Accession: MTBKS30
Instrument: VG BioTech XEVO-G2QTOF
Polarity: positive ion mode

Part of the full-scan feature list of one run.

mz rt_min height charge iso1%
186.957 1.97 3.5e2 - -
146.060 1.97 2.2e2 - -
237.096 1.97 1.6e2 - -
237.085 1.98 3.9e2 - -
182.981 1.98 1.8e2 - -
202.960 1.98 1.5e2 - -
184.981 1.98 1.5e2 - -
154.990 1.98 1.5e2 - -
127.038 1.98 1.4e2 - -
237.082 1.98 3.3e2 - -
121.064 1.98 3.2e2 - -
171.992 1.98 2.4e2 - -
151.040 1.98 1.9e2 - -
204.980 1.98 1.7e2 - -
188.091 1.98 1.4e2 - -
292.046 1.99 3.1e2 - -
138.093 1.99 2.7e2 - -
169.980 1.99 2.2e2 - -
143.039 1.99 2.0e2 - -
130.048 1.99 1.2e2 - -
422.119 1.99 1.2e2 - -
263.090 1.99 1.2e2 - -
138.087 2.00 2.3e2 - -
477.124 2.00 1.8e2 - -
310.063 2.00 1.4e2 - -
204.082 2.00 1.3e2 - -
457.182 2.00 1.3e2 - -
113.963 2.00 2.7e2 - -
291.082 2.00 1.9e2 - -
202.183 2.00 1.9e2 - -
151.034 2.00 1.8e2 - -
289.054 2.00 1.5e2 - -
199.989 2.00 2.0e2 - -
157.014 2.00 1.5e2 - -
123.043 2.01 2.6e2 - -
259.074 2.01 1.9e2 - -
150.056 2.01 1.5e2 - -
114.056 2.01 1.5e2 - -
369.056 2.01 1.4e2 - -
184.983 2.01 1.2e2 - -
163.082 2.02 1.5e2 - -
209.097 2.03 1.4e2 - -
163.086 2.04 4.3e2 - -
169.106 2.04 1.4e2 - -
306.105 2.04 4.8e2 - -
308.097 2.04 2.1e2 - -
164.089 2.04 1.3e2 - -
305.080 2.04 1.2e2 - -
233.980 2.05 2.6e2 - -
319.052 2.05 2.1e2 - -
182.081 2.05 1.7e2 - -
477.115 2.05 1.7e2 - -
358.213 2.05 1.6e2 - -
371.144 2.06 4.2e2 - -
318.039 2.06 3.4e2 - -
319.042 2.06 3.1e2 - -
203.086 2.06 3.1e2 - -
127.040 2.06 3.0e2 - -
145.048 2.06 2.8e2 - -
282.155 2.06 2.2e2 - -
432.224 2.06 2.4e2 - -
98.985 2.06 2.3e2 - -
229.104 2.06 1.8e2 - -
478.130 2.06 1.2e2 - -
85.028 2.09 1.9e2 - -
474.109 2.09 1.8e2 - -
171.110 2.09 1.5e2 - -
182.985 2.09 2.5e2 - -
171.994 2.09 2.4e2 - -
166.092 2.09 2.3e2 - -
276.049 2.09 1.9e2 - -
195.112 2.09 1.2e2 - -
197.058 2.10 1.9e2 - -
112.016 2.10 1.6e2 - -
606.233 2.10 1.6e2 - -
210.076 2.10 1.5e2 - -
310.185 2.10 3.3e2 - -
182.981 2.10 2.1e2 - -
506.139 2.10 1.9e2 - -
171.988 2.10 1.8e2 - -
318.032 2.10 1.8e2 - -
308.087 2.10 1.6e2 - -
102.012 2.10 1.4e2 - -
120.080 2.11 2.6e2 - -
209.039 2.11 2.3e2 - -
110.019 2.11 2.0e2 - -
538.125 2.11 2.0e2 - -
148.061 2.11 1.9e2 - -
292.057 2.11 1.6e2 - -
311.132 2.11 1.4e2 - -
210.052 2.11 1.6e2 - -
310.056 2.11 1.6e2 - -
202.947 2.12 1.8e2 - -
349.080 2.12 1.4e2 - -
339.076 2.12 1.2e2 - -
190.050 2.12 1.9e2 - -
169.973 2.12 1.5e2 - -
293.116 2.13 4.2e2 - -
286.141 2.13 2.3e2 - -
135.068 2.13 1.5e2 - -
